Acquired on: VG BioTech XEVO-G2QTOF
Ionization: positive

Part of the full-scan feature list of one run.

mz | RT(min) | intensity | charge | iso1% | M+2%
509.182 | 6.83 | 1.0e3 | - | - | -
177.054 | 7.44 | 2.1e3 | - | - | -
149.023 | 7.45 | 2.0e3 | - | - | -
304.574 | 7.71 | 1.2e3 | 2 | 37 | -
528.213 | 7.71 | 1.0e3 | - | - | -
549.149 | 7.71 | 1.7e3 | - | - | -
172.168 | 7.71 | 1.6e3 | 1 | 14 | -
511.195 | 7.72 | 5.4e4 | 1 | 33 | 6
325.087 | 7.72 | 2.4e3 | - | - | -
528.223 | 7.72 | 1.4e3 | - | - | -
1021.380 | 7.72 | 3.3e3 | - | - | -
493.183 | 7.72 | 3.1e3 | 1 | 28 | 5
1022.396 | 7.73 | 1.5e3 | - | - | -
325.587 | 7.73 | 9.8e2 | - | - | -
112.017 | 8.42 | 1.5e3 | - | - | -
520.341 | 9.11 | 1.1e3 | 1 | 38 | -
520.342 | 9.13 | 1.1e3 | - | - | -
496.341 | 9.82 | 1.0e3 | 1 | 29 | -
184.985 | 9.97 | 1.1e3 | - | - | -
184.986 | 10.04 | 1.1e3 | - | - | -
149.023 | 10.09 | 1.7e3 | - | - | -
184.985 | 10.36 | 1.0e3 | - | - | -
184.986 | 10.41 | 1.0e3 | - | - | -
112.017 | 10.73 | 2.7e3 | - | - | -
111.020 | 10.74 | 6.7e3 | - | - | -
184.986 | 10.74 | 1.1e3 | - | - | -
267.263 | 10.83 | 1.1e3 | - | - | -
267.268 | 10.93 | 7.2e3 | - | - | -
281.247 | 10.93 | 1.5e3 | 1 | 26 | -
268.272 | 10.94 | 1.6e3 | - | - | -
284.267 | 10.94 | 1.0e3 | 1 | 20 | -
281.250 | 10.95 | 1.2e3 | - | - | -
149.023 | 10.97 | 1.0e3 | - | - | -
283.263 | 10.97 | 6.2e3 | - | - | -
284.266 | 10.99 | 1.4e3 | - | - | -
281.248 | 10.99 | 2.0e3 | - | - | -
224.165 | 11.01 | 1.7e3 | - | - | -
281.252 | 11.02 | 1.6e3 | 1 | 15 | -
338.342 | 11.03 | 7.0e3 | - | - | -
339.346 | 11.04 | 1.7e3 | - | - | -
281.248 | 11.06 | 1.6e3 | - | - | -
256.264 | 11.07 | 4.6e3 | 1 | 23 | -
270.279 | 11.08 | 2.6e3 | 1 | 17 | -
171.149 | 11.08 | 9.8e2 | 1 | 10 | -
620.265 | 11.10 | 5.4e3 | - | - | -
144.982 | 11.10 | 1.7e3 | - | - | -
283.266 | 11.10 | 1.3e3 | - | - | -
621.272 | 11.10 | 1.6e4 | 1 | 34 | 8
622.278 | 11.12 | 3.8e3 | - | - | -
282.280 | 11.12 | 3.8e3 | - | - | -
609.274 | 11.13 | 1.1e3 | - | - | -
147.931 | 11.13 | 3.9e3 | - | - | -
188.958 | 11.14 | 4.7e3 | - | - | -
190.957 | 11.14 | 4.3e3 | - | - | -
149.930 | 11.15 | 3.8e3 | - | - | -
593.277 | 11.18 | 1.4e4 | - | - | -
592.270 | 11.18 | 2.7e3 | - | - | -
595.280 | 11.18 | 1.1e3 | - | - | -
595.292 | 11.18 | 1.2e3 | - | - | -
594.281 | 11.19 | 5.4e3 | - | - | -
271.275 | 11.19 | 4.6e3 | - | - | -
224.165 | 11.19 | 3.0e3 | - | - | -
101.071 | 11.20 | 3.5e3 | 1 | 6 | -
339.344 | 11.28 | 9.9e2 | - | - | -
338.342 | 11.29 | 4.6e3 | - | - | -
384.348 | 11.30 | 1.5e3 | - | - | -
422.304 | 11.31 | 1.4e3 | - | - | -
384.350 | 11.31 | 1.3e3 | 1 | 30 | 10
128.107 | 11.32 | 1.3e3 | - | - | -
606.286 | 11.40 | 3.4e3 | - | - | -
645.250 | 11.40 | 2.5e3 | - | - | -
607.293 | 11.41 | 2.9e4 | 1 | 40 | 9
281.295 | 11.48 | 3.8e3 | 1 | 18 | 3
391.284 | 11.49 | 4.2e3 | - | - | -
149.023 | 11.49 | 1.8e3 | - | - | -
392.288 | 11.49 | 1.2e3 | 1 | 15 | -
429.240 | 11.50 | 3.3e3 | 1 | 33 | 12
853.565 | 11.55 | 9.7e2 | 1 | 43 | -
677.450 | 11.55 | 1.0e3 | - | - | -
809.541 | 11.57 | 1.2e3 | - | - | -
677.457 | 11.58 | 1.6e3 | - | - | -
765.513 | 11.58 | 1.5e3 | - | - | -
633.435 | 11.58 | 1.8e3 | - | - | -
589.407 | 11.59 | 1.3e3 | 1 | 34 | -
721.488 | 11.59 | 1.5e3 | 1 | 36 | -
677.461 | 11.59 | 1.8e3 | 1 | 32 | -
85.076 | 11.60 | 1.5e3 | 1 | 7 | -
545.377 | 11.60 | 1.1e3 | - | - | -
501.355 | 11.60 | 1.0e3 | - | - | -
545.383 | 11.61 | 1.0e3 | 1 | 27 | -
85.077 | 11.61 | 1.0e3 | - | - | -
224.165 | 11.65 | 1.4e3 | - | - | -
224.164 | 11.71 | 1.5e3 | - | - | -
224.165 | 11.73 | 1.4e3 | - | - | -
338.341 | 11.90 | 1.4e4 | 1 | 24 | -
224.164 | 12.04 | 1.0e3 | - | - | -
465.329 | 12.09 | 1.6e3 | - | - | -
427.376 | 12.12 | 1.3e3 | 1 | 39 | -
465.333 | 12.12 | 2.5e3 | - | - | -
465.331 | 12.19 | 1.3e3 | - | - | -
224.164 | 12.28 | 1.1e3 | - | - | -
224.164 | 12.41 | 9.8e2 | 1 | 11 | -
557.093 | 12.45 | 1.3e3 | - | - | -
144.982 | 12.57 | 1.9e3 | - | - | -
146.980 | 12.57 | 1.0e3 | - | - | -
153.138 | 12.58 | 1.2e3 | - | - | -
102.127 | 12.59 | 2.1e3 | - | - | -
224.165 | 12.62 | 1.4e3 | - | - | -
224.164 | 12.67 | 1.1e3 | - | - | -
128.106 | 12.71 | 1.3e3 | - | - | -
142.122 | 12.77 | 9.1e3 | 1 | 10 | -
184.985 | 12.77 | 6.4e4 | 1 | 6 | 41
140.995 | 12.77 | 1.8e4 | - | - | -
143.958 | 12.77 | 8.5e3 | - | - | -
142.990 | 12.77 | 6.8e3 | - | - | -
141.983 | 12.77 | 6.3e3 | - | - | -
151.035 | 12.77 | 6.2e3 | - | - | -
365.107 | 12.77 | 4.6e3 | - | - | -
182.962 | 12.77 | 3.9e3 | 1 | 15 | -
145.953 | 12.77 | 3.2e3 | - | - | -
176.092 | 12.77 | 2.2e3 | - | - | -
354.932 | 12.77 | 1.6e3 | 1 | 29 | -
183.977 | 12.77 | 1.5e3 | - | - | -
251.138 | 12.77 | 1.5e3 | - | - | -
152.036 | 12.77 | 1.4e3 | - | - | -
200.128 | 12.77 | 1.4e3 | 1 | 14 | -
110.008 | 12.77 | 1.3e3 | - | - | -
433.144 | 12.77 | 1.3e3 | 1 | 31 | 10
144.987 | 12.77 | 1.1e3 | - | - | -
178.991 | 12.77 | 1.1e3 | - | - | -
381.079 | 12.78 | 1.8e4 | 1 | 13 | 12
139.987 | 12.78 | 1.6e4 | - | - | -
90.506 | 12.78 | 7.8e3 | - | - | -
106.086 | 12.78 | 3.9e3 | - | - | -
188.978 | 12.78 | 3.5e3 | - | - | -
91.504 | 12.78 | 2.8e3 | - | - | -
94.044 | 12.78 | 2.1e3 | - | - | -
160.097 | 12.78 | 2.0e3 | - | - | -
131.533 | 12.78 | 1.9e3 | - | - | -
433.149 | 12.78 | 1.6e3 | 1 | 25 | -
223.988 | 12.78 | 7.1e3 | - | - | -
445.050 | 12.78 | 1.7e3 | 1 | 19 | 47
302.898 | 12.78 | 1.4e3 | - | - | -
224.989 | 12.79 | 1.4e3 | - | - | -
130.049 | 12.79 | 1.3e3 | - | - | -
220.538 | 12.79 | 1.2e3 | - | - | -
163.038 | 12.79 | 1.3e3 | - | - | -
148.060 | 12.79 | 1.3e3 | - | - | -
182.985 | 12.79 | 2.7e3 | - | - | -
188.979 | 12.79 | 1.8e3 | - | - | -
141.958 | 12.79 | 1.5e3 | - | - | -
181.988 | 12.79 | 1.1e3 | - | - | -
140.995 | 12.80 | 8.2e3 | - | - | -
91.504 | 12.80 | 3.7e3 | - | - | -
145.954 | 12.80 | 2.3e3 | 1 | 9 | 14
195.993 | 12.80 | 1.5e3 | - | - | -
293.884 | 12.80 | 9.7e2 | - | - | -
111.020 | 12.80 | 5.1e4 | - | - | -
139.988 | 12.80 | 1.2e4 | - | - | -
143.958 | 12.80 | 5.0e3 | - | - | -
112.519 | 12.80 | 3.9e3 | - | - | -
113.016 | 12.80 | 3.5e3 | - | - | -
291.890 | 12.80 | 1.5e3 | - | - | -
112.018 | 12.80 | 2.2e4 | - | - | -
90.506 | 12.80 | 8.3e3 | - | - | -
111.521 | 12.80 | 6.5e3 | - | - | -
115.964 | 12.80 | 1.5e3 | - | - | -
187.981 | 12.80 | 1.3e3 | - | - | -
114.016 | 12.80 | 9.8e2 | - | - | -
156.990 | 12.80 | 2.2e3 | - | - | -
174.957 | 12.80 | 1.0e3 | - | - | -
182.983 | 12.86 | 1.2e3 | - | - | -
126.972 | 12.88 | 1.7e3 | - | - | -
174.956 | 12.89 | 1.2e3 | - | - | -
172.957 | 12.89 | 1.1e3 | - | - | -
282.910 | 12.93 | 1.6e3 | - | - | -
241.884 | 12.93 | 2.0e3 | - | - | -
254.915 | 12.94 | 1.0e3 | - | - | -
184.985 | 12.96 | 1.1e3 | - | - | -
110.019 | 13.00 | 5.4e3 | - | - | -
113.963 | 13.00 | 2.3e3 | - | - | -
169.976 | 13.00 | 1.4e3 | - | - | -
154.990 | 13.01 | 2.3e3 | - | - | -
89.506 | 13.02 | 1.7e3 | - | - | -
182.985 | 13.06 | 3.9e3 | - | - | -
171.993 | 13.10 | 1.2e3 | 1 | 11 | -
169.975 | 13.14 | 1.1e3 | - | - | -
128.950 | 13.16 | 1.6e3 | - | - | -
186.956 | 13.19 | 2.1e3 | - | - | -
130.966 | 13.19 | 3.5e3 | - | - | -
158.961 | 13.21 | 6.7e3 | - | - | -
171.993 | 13.25 | 9.7e2 | - | - | -
186.956 | 13.54 | 1.3e3 | - | - | -
186.956 | 13.59 | 1.3e3 | - | - | -
118.942 | 13.95 | 2.1e3 | - | - | -
186.956 | 14.33 | 1.2e3 | 1 | 18 | 5
130.964 | 14.35 | 9.9e2 | - | - | -
135.945 | 14.39 | 1.8e3 | - | - | -
